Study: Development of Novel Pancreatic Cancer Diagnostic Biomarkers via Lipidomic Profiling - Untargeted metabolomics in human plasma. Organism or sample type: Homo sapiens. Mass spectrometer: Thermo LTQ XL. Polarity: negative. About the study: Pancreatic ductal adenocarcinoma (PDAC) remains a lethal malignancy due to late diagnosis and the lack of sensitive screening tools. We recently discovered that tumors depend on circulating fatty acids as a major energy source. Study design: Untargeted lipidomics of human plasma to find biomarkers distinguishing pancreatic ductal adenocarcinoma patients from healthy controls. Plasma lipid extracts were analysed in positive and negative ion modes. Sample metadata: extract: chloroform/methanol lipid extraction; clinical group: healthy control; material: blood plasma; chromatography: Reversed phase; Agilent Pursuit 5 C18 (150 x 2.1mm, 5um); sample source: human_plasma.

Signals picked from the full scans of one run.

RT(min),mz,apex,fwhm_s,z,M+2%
4.59,218.971,2.6e4,4,-,-
4.60,636.346,4.5e4,5,-,-
4.60,425.304,3.3e4,3,-,-
4.65,154.974,1.8e4,5,-,-
4.66,479.318,5.7e4,7,-,-
4.66,162.982,2.2e4,6,-,-
4.67,507.385,3.8e4,6,-,-
4.67,157.011,3.4e4,7,-,-
4.67,313.237,2.9e4,3,-,-
4.72,367.245,3.6e4,3,-,-
4.74,299.258,2.7e5,6,-,-
4.74,626.342,7.5e4,3,-,-
4.75,596.331,3.7e5,4,1,-
4.75,464.312,1.9e5,5,-,-
4.76,297.242,2.0e5,5,-,-
4.76,316.946,1.6e5,13,-,-
4.76,580.337,9.4e4,4,-,-
4.77,248.959,3.2e5,13,-,-
4.77,441.393,2.3e5,4,-,-
4.77,493.333,1.3e5,6,-,-
4.77,365.207,1.1e5,5,-,-
4.77,447.346,6.6e4,8,-,-
4.77,384.934,5.4e4,12,-,-
4.77,521.401,5.1e4,3,-,-
4.78,255.232,1.3e5,4,-,-
4.80,327.289,1.2e5,7,-,-
4.81,325.273,1.8e5,4,-,-
4.82,393.276,7.5e4,7,-,-
4.85,365.223,7.4e4,5,-,-
4.85,409.367,6.8e4,4,-,-
4.86,281.247,6.1e5,4,1,-
4.86,180.972,3.0e5,12,-,-
4.86,327.253,1.1e5,4,-,-
4.86,421.367,6.7e4,3,-,-
4.86,449.362,5.8e4,7,-,-
4.87,391.223,1.0e5,6,-,-
4.88,425.362,8.4e4,4,-,-
4.89,112.985,1.2e6,13,-,-
4.89,397.367,2.0e5,4,-,-
4.89,344.279,1.1e5,4,-,-
4.89,334.250,1.0e5,3,-,-
4.90,102.957,5.2e4,7,-,-
4.90,293.174,4.7e4,16,-,-
4.93,404.299,5.1e4,3,-,-
4.94,157.011,3.9e4,3,-,-
4.99,377.292,1.5e5,4,1,32
5.00,387.321,1.5e5,5,1,-
5.01,299.232,8.2e4,4,-,-
5.02,346.175,1.2e6,6,1,-
5.02,564.341,7.2e5,6,1,6
5.03,857.513,9.9e4,6,1,-
5.08,833.514,8.3e4,7,1,-
5.08,339.289,3.3e4,4,-,-
5.10,411.382,4.3e4,4,-,-
5.10,409.309,3.4e4,4,-,-
5.12,883.529,2.5e4,7,-,-
5.12,840.536,1.7e4,3,-,-
5.13,102.957,2.7e4,4,-,-
5.14,139.007,1.9e4,5,-,-
5.16,859.530,2.2e4,5,-,-
5.17,804.514,2.1e4,5,-,-
5.18,157.011,3.4e4,11,-,-
5.20,430.352,4.5e4,4,-,-
5.20,154.974,4.1e4,14,-,-
5.20,818.551,3.9e4,6,1,-
5.20,218.971,3.1e4,11,-,-
5.20,110.984,2.0e4,3,-,-
5.24,491.338,1.1e5,4,1,-
5.24,172.966,2.3e4,7,-,-
5.25,866.551,2.9e4,5,-,-
5.26,457.236,6.7e4,3,-,-
5.30,411.382,5.9e4,3,-,-
5.33,283.263,5.1e5,4,1,-
5.33,393.239,2.0e5,6,-,-
5.33,329.268,1.1e5,4,-,-
5.33,293.174,7.5e4,8,-,-
5.34,367.239,7.3e5,4,1,-
5.35,353.304,8.0e5,4,1,-
5.35,370.277,2.3e5,4,-,-
5.35,835.530,8.2e4,8,-,-
5.35,555.460,7.7e4,5,-,-
5.36,343.993,1.9e5,17,-,-
5.36,372.302,1.6e5,4,-,-
5.36,457.236,8.0e4,3,-,-
5.36,321.278,7.5e4,7,-,-
5.36,788.519,6.6e4,4,-,-
5.39,885.544,5.9e5,7,1,16
5.39,139.006,8.3e4,11,-,-
5.41,764.519,4.5e4,4,-,-
5.44,861.545,1.4e5,10,1,-
5.44,115.161,5.7e4,3,-,-
5.44,115.139,4.1e4,6,-,-
5.45,192.972,3.5e4,4,-,-
5.46,172.966,2.7e4,5,-,-
5.48,555.460,3.3e4,2,-,-
5.48,790.534,3.2e4,4,-,-
5.54,327.263,1.7e5,4,-,-
5.54,118.992,2.9e4,17,-,-
5.54,115.161,2.5e4,5,-,-
5.67,162.982,4.1e4,13,-,-
